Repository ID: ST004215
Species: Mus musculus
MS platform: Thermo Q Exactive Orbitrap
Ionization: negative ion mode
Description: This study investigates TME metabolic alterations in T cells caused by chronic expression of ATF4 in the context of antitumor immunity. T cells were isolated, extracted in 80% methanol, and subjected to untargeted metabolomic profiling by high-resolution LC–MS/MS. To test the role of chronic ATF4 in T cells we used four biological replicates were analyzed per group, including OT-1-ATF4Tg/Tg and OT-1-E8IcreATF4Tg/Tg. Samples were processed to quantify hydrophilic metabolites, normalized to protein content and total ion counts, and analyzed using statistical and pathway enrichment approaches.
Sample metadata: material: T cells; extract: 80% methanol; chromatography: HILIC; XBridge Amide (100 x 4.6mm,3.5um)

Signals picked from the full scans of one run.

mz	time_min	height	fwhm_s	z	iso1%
568.0104	11.72	2.2e5	44	1	54
732.0187	11.72	1.3e5	34	-	-
426.9616	11.72	1.1e5	16	-	-
275.0125	11.72	7.6e4	8	-	-
140.9977	11.74	4.9e5	15	-	-
211.0587	11.74	3.8e5	59	-	-
582.9811	11.74	2.3e5	23	-	-
487.0020	11.74	1.5e5	25	-	-
130.1046	11.74	1.3e5	44	-	-
672.9721	11.77	1.8e5	21	-	-
169.0119	11.77	1.7e5	59	-	-
260.9757	11.77	9.7e4	39	-	-
404.9982	11.80	2.4e5	10	-	-
433.0109	11.80	1.1e5	20	-	-
705.9899	11.80	9.6e4	13	-	-
321.0178	11.80	6.1e4	8	-	-
128.0048	11.83	2.3e5	57	-	-
141.0317	11.83	2.3e5	13	-	-
223.1087	11.83	2.2e5	20	-	-
141.0416	11.83	2.2e5	18	-	-
253.0927	11.83	1.9e5	326	-	-
754.9790	11.83	1.6e5	34	-	-
188.0459	11.83	1.4e5	23	-	-
524.9945	11.83	1.3e5	36	-	-
183.0774	11.83	1.3e5	304	-	-
171.0314	11.83	1.0e5	13	-	-
242.1006	11.83	9.2e4	28	-	-
260.1618	11.83	9.0e4	49	-	-
764.0311	11.83	7.4e4	11	-	-
895.0230	11.83	6.8e4	15	-	-
210.0382	11.85	3.2e5	64	-	-
140.9931	11.85	2.4e5	15	-	-
623.9841	11.85	1.5e5	33	-	-
256.2362	11.85	1.2e5	78	-	-
193.0717	11.85	8.9e4	46	-	-
174.0374	11.85	8.8e4	15	-	-
91.0301	11.85	8.2e4	7	-	-
257.1140	11.85	5.9e4	58	-	-
157.0119	11.88	3.1e5	49	-	-
141.0040	11.91	4.0e5	10	-	-
200.9724	11.91	2.5e5	62	-	-
143.0235	11.91	2.3e5	46	-	-
723.0294	11.91	1.3e5	11	-	-
213.0746	11.94	3.5e5	79	-	-
282.9755	11.94	3.3e5	36	-	-
95.0251	11.94	1.3e5	20	-	-
846.0376	11.94	7.3e4	16	-	-
223.0289	11.96	5.1e5	26	-	-
82.0033	11.96	3.0e5	31	-	-
650.0146	11.96	2.0e5	44	-	-
204.0276	11.96	1.3e5	31	-	-
817.0131	11.96	1.2e5	20	-	-
528.9843	11.96	8.2e4	39	-	-
500.0436	11.96	7.1e4	10	-	-
141.0293	11.99	4.2e5	13	-	-
448.0044	11.99	1.1e5	25	-	-
141.0313	12.02	2.5e5	26	-	-
185.0430	12.02	1.8e5	72	-	-
223.0380	12.02	1.8e5	18	-	-
141.0502	12.02	9.2e4	11	-	-
130.0823	12.04	4.7e5	18	-	-
731.0154	12.04	4.5e5	59	-	-
426.0223	12.04	2.3e5	16	-	-
89.0476	12.04	2.1e5	28	-	-
130.1279	12.04	1.9e5	36	-	-
553.9889	12.04	1.5e5	13	-	-
295.0051	12.04	1.0e5	26	-	-
230.0465	12.04	9.4e4	25	-	-
112.0404	12.04	8.8e4	11	-	-
627.9780	12.04	7.8e4	10	-	-
130.0509	12.07	3.6e5	20	-	-
813.0198	12.07	2.8e5	57	-	-
364.9791	12.07	2.3e5	49	-	-
246.0745	12.07	2.2e5	38	-	-
701.0254	12.07	1.6e5	16	-	-
293.0613	12.07	1.3e5	39	-	-
764.0328	12.07	1.0e5	34	-	-
745.0519	12.07	1.0e5	20	-	-
783.0301	12.07	7.1e4	13	-	-
203.0326	12.10	2.1e5	77	-	-
222.0980	12.10	1.7e5	114	-	-
530.0068	12.10	1.2e5	29	-	-
156.0279	12.13	2.0e5	74	-	-
208.0826	12.13	2.0e5	33	-	-
446.9818	12.13	1.4e5	65	-	-
292.0024	12.13	1.4e5	20	-	-
805.0347	12.13	1.3e5	16	-	-
223.0580	12.13	1.3e5	72	-	-
101.0354	12.13	1.3e5	457	-	-
444.0838	12.13	1.2e5	29	-	-
674.0009	12.13	1.2e5	21	-	-
386.8234	12.13	9.1e4	16	-	-
103.0149	12.13	5.4e4	13	-	-
141.0011	12.15	3.2e5	20	-	-
694.0095	12.15	2.1e5	41	-	-
89.0022	12.15	1.9e5	23	-	-
493.9932	12.15	1.7e5	56	-	-
746.9899	12.15	1.5e5	51	-	-
146.1016	12.21	1.5e5	207	-	-
123.0280	12.21	1.3e5	23	-	-
227.2017	12.21	7.7e4	25	-	-
222.9312	12.24	2.6e5	44	-	-
155.0327	12.24	1.5e5	49	-	-
778.9968	12.24	1.2e5	23	-	-
137.0360	12.24	1.1e5	33	-	-
180.0878	12.26	4.0e5	406	-	-
141.0040	12.26	3.4e5	15	-	-
336.0367	12.26	1.3e5	64	-	-
82.0033	12.29	2.9e5	20	-	-
735.0089	12.29	2.1e5	31	-	-
750.9859	12.29	1.8e5	46	-	-
305.1686	12.29	1.4e5	46	-	-
222.9829	12.29	1.4e5	69	-	-
61.2281	12.32	4.5e5	23	-	-
526.9871	12.32	2.9e5	65	-	-
554.0162	12.32	1.4e5	36	-	-
141.0464	12.32	1.4e5	31	-	-
821.5087	12.32	1.4e5	25	-	-
554.0401	12.32	1.0e5	28	-	-
79.4507	12.32	9.6e4	49	-	-
590.9678	12.32	9.2e4	15	-	-
222.6697	12.32	7.4e4	31	-	-
740.0061	12.34	3.0e5	34	-	-
140.8437	12.34	2.5e5	77	-	-
832.9879	12.34	1.4e5	13	-	-
418.0402	12.34	1.3e5	67	-	-
817.0119	12.34	1.3e5	18	-	-
844.9706	12.34	1.3e5	21	-	-
223.0406	12.34	1.2e5	23	-	-
745.0522	12.34	1.1e5	29	-	-
442.9923	12.34	9.9e4	16	-	-
851.0330	12.34	9.1e4	11	-	-
326.1099	12.34	8.5e4	11	-	-
141.3697	12.34	7.2e4	11	-	-
83.0253	12.34	6.5e4	11	-	-
140.9924	12.37	3.9e5	26	-	-
141.0406	12.37	3.8e5	16	-	-
591.0251	12.37	2.9e5	52	-	-
140.6670	12.37	1.5e5	57	-	-
199.0779	12.37	1.5e5	70	-	-
586.9745	12.37	1.4e5	11	-	-
89.0025	12.37	1.3e5	11	-	-
791.9882	12.37	1.2e5	33	-	-
533.9911	12.40	4.9e5	28	-	-
305.0086	12.40	3.6e5	51	-	-
850.5327	12.40	3.4e5	13	-	-
387.0525	12.40	3.1e5	15	-	-
428.0223	12.40	2.6e5	46	-	-
709.9822	12.40	1.8e5	23	-	-
739.5041	12.40	1.6e5	47	-	-
776.0119	12.40	1.4e5	54	-	-
653.0044	12.40	1.2e5	16	-	-
130.0824	12.43	4.0e5	49	-	-
635.0167	12.43	3.7e5	62	1	34
581.0434	12.43	2.5e5	62	-	-
754.9804	12.43	1.2e5	23	-	-
141.1069	12.43	1.0e5	79	-	-
280.0775	12.45	4.4e5	70	-	-
89.0218	12.45	2.3e5	41	-	-
575.4959	12.45	2.2e5	29	-	-
862.0103	12.45	2.1e5	31	2	63
799.0514	12.45	1.8e5	46	-	-
472.0370	12.45	1.6e5	28	-	-
305.1649	12.45	1.5e5	36	-	-
183.0773	12.45	1.2e5	13	-	-
256.2363	12.45	1.1e5	10	-	-
210.0079	12.45	1.0e5	67	-	-
227.1403	12.45	9.2e4	21	-	-
293.0612	12.45	9.1e4	11	-	-
773.0018	12.45	9.1e4	23	-	-
61.2282	12.48	5.8e5	23	-	-
455.0133	12.48	4.8e5	56	-	-
499.0394	12.48	4.7e5	62	-	-
717.0478	12.48	4.4e5	33	-	-
537.0156	12.48	3.7e5	31	-	-
686.5231	12.48	3.3e5	47	2	49
362.0811	12.48	2.6e5	38	-	-
170.0435	12.48	2.5e5	75	-	-
540.1017	12.48	1.8e5	47	-	-
663.0477	12.48	1.8e5	47	-	-
76.2576	12.48	1.8e5	67	-	-
79.4520	12.48	1.7e5	18	-	-
553.9901	12.48	1.4e5	25	-	-
633.5394	12.48	1.2e5	26	-	-
91.0302	12.48	9.2e4	36	-	-
130.1043	12.48	9.2e4	15	-	-
305.5803	12.48	8.1e4	31	-	-
780.0058	12.51	3.4e5	46	-	-
756.5468	12.51	3.2e5	25	-	-
727.5237	12.51	3.2e5	33	-	-
387.0002	12.51	2.8e5	52	-	-
619.0220	12.51	2.4e5	36	-	-
698.5035	12.51	2.1e5	25	-	-
226.1193	12.51	1.4e5	11	-	-
805.0323	12.51	1.3e5	18	-	-
260.9760	12.51	9.4e4	18	-	-
674.0406	12.54	4.9e5	31	-	-
444.9847	12.54	3.5e5	65	-	-
471.0082	12.54	2.6e5	54	-	-
458.0998	12.54	2.4e5	49	-	-
